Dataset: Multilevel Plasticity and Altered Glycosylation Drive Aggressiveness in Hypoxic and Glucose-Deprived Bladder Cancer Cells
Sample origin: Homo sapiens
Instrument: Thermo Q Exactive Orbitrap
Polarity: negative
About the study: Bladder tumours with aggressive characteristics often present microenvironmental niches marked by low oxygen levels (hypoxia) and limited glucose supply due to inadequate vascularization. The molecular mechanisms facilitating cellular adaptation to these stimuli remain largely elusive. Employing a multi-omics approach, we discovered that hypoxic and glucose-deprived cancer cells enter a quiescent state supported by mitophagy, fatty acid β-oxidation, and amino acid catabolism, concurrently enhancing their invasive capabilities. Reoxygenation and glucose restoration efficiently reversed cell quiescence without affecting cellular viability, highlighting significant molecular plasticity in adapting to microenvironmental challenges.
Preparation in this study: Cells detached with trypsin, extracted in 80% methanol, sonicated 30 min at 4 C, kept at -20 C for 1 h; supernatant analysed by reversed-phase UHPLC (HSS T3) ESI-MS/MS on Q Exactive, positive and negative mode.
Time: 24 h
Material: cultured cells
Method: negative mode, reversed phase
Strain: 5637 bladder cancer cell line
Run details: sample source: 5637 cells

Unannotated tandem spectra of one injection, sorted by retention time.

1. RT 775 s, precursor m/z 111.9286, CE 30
peak mz I(rel)
1 111.9287 15
2 95.9514 11
3 79.9563 83
4 68.9946 100
5 63.9613 16

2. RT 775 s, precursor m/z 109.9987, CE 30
peak mz I(rel)
1 109.9987 100
2 104.1249 1
3 99.9249 9
4 66.0085 3

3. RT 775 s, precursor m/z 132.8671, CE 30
peak mz I(rel)
1 132.8672 100
2 115.9200 45
3 115.0027 3
4 112.9846 21
5 106.0404 3
6 106.0036 3
7 101.9355 3
8 97.9301 3
9 90.0084 3
10 79.9563 4
11 77.0130 3
12 68.9946 78
13 60.0913 2
14 55.0117 2

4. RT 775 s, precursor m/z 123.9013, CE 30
peak mz I(rel)
1 123.9012 100
2 96.9590 20
3 96.0193 26
4 94.9804 9
5 79.9562 6
6 65.9973 14
7 64.0055 3

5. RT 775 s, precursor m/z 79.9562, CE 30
peak mz I(rel)
1 79.9562 100

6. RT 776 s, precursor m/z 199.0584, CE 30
peak mz I(rel)
1 165.1799 1
2 165.1681 2
3 125.0380 2
4 85.0788 1
5 79.9563 2
6 61.9871 100
7 55.0155 1

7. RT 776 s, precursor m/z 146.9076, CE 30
peak mz I(rel)
1 146.9079 6
2 81.9521 2
3 80.9640 2
4 79.9563 1
5 61.9872 100
6 57.9745 9

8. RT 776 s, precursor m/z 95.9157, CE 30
peak mz I(rel)
1 95.9157 100
2 79.9561 5

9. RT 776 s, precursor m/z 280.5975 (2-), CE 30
peak mz I(rel)
1 432.1125 2
2 346.8729 2
3 229.5761 2
4 224.8847 2
5 224.8593 2
6 184.6470 2
7 165.1724 4
8 143.9010 63
9 120.1177 2
10 114.2351 2
11 109.5366 2
12 89.9126 2
13 79.9562 100
14 59.5350 2
15 59.3448 2
16 52.3194 2
17 51.0183 2

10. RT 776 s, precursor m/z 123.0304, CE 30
peak mz I(rel)
1 96.0193 100
2 94.9798 6
3 91.8595 4
4 79.9562 22
5 65.9972 16
6 61.0406 4

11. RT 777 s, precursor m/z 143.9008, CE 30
peak mz I(rel)
1 143.9009 4
2 80.9946 2
3 80.9642 3
4 79.9562 100

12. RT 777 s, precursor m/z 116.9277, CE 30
peak mz I(rel)
1 116.9277 100
2 108.8451 1
3 100.9249 2
4 99.9248 26
5 90.0087 3
6 66.0086 19

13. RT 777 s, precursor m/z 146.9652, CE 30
peak mz I(rel)
1 80.9642 2
2 61.9871 100
3 57.9745 9

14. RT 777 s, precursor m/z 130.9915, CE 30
peak mz I(rel)
1 130.9918 2
2 115.9197 5
3 104.0121 2
4 84.9487 1
5 77.0135 1
6 65.9974 1
7 61.9872 100

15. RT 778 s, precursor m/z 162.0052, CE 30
peak mz I(rel)
1 125.8991 1
2 119.0193 1
3 118.9915 7
4 118.0151 63
5 116.9201 8
6 115.9198 100
7 79.9561 1
8 66.0085 45
9 61.9872 9

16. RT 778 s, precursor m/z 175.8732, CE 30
peak mz I(rel)
1 175.8738 1
2 112.9366 2
3 96.9151 1
4 95.9157 100
5 80.9641 2
6 79.9561 4

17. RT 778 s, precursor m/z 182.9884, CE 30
peak mz I(rel)
1 112.9847 100
2 68.9946 58

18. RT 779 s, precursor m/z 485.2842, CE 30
peak mz I(rel)
1 485.2838 100
2 473.6812 6
3 352.7936 6
4 276.1470 6
5 165.1850 9
6 165.1729 5
7 143.9007 6
8 79.9561 22
9 65.0071 4
10 62.9624 5

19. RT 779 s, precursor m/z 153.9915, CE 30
peak mz I(rel)
1 153.9916 81
2 127.0254 81
3 118.8536 4
4 103.9946 8
5 96.9591 14
6 96.0972 3
7 87.9994 100
8 85.0032 54
9 80.9637 3
10 66.0085 7

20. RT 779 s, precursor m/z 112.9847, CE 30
peak mz I(rel)
1 112.9848 3
2 95.9513 10
3 81.9521 1
4 79.9563 4
5 68.9946 100

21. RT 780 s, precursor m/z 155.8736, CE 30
peak mz I(rel)
1 155.8737 100
2 113.9251 8
3 108.9900 6
4 96.9590 5
5 93.0006 7
6 85.0033 35
7 80.9641 45
8 79.9562 5
9 77.0058 25
10 76.8818 3
11 66.0085 14
12 57.9745 99

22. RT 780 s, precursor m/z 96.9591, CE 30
peak mz I(rel)
1 96.9591 100
2 79.9562 5
3 60.0070 1

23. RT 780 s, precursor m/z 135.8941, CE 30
peak mz I(rel)
1 135.8941 13
2 109.9411 100
3 93.0196 3
4 87.9993 2
5 80.9641 3
6 66.0086 3
7 65.9973 2
8 65.0133 4

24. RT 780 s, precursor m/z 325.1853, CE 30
peak mz I(rel)
1 325.1858 100
2 323.3637 5
3 274.8908 5
4 234.8215 4
5 183.0121 27
6 165.1858 6
7 165.1744 6
8 130.1205 4
9 107.9842 4
10 85.0227 4
11 84.0542 4
12 79.8975 4
13 70.9987 4
14 70.9895 4

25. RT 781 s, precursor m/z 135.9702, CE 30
peak mz I(rel)
1 135.9702 19
2 109.9411 100
3 109.0510 2
4 93.0196 4
5 87.9993 2
6 80.9641 3
7 66.0085 4
8 65.9973 2
9 65.0133 5

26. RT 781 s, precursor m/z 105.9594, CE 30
peak mz I(rel)
1 105.9595 100
2 78.0654 2
3 65.0131 13
4 54.9664 2
5 53.0351 2

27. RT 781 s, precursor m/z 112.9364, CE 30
peak mz I(rel)
1 112.9367 3
2 95.9513 9
3 79.9563 3
4 68.9946 100

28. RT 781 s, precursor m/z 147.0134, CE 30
peak mz I(rel)
1 82.9600 1
2 81.9521 2
3 80.9639 2
4 79.9562 1
5 61.9871 100
6 57.9744 9

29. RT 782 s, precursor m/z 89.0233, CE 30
peak mz I(rel)
1 89.0234 100
2 70.4761 5
3 54.8202 4
4 54.6689 4
5 53.2152 4

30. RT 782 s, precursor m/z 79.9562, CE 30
peak mz I(rel)
1 79.9562 100
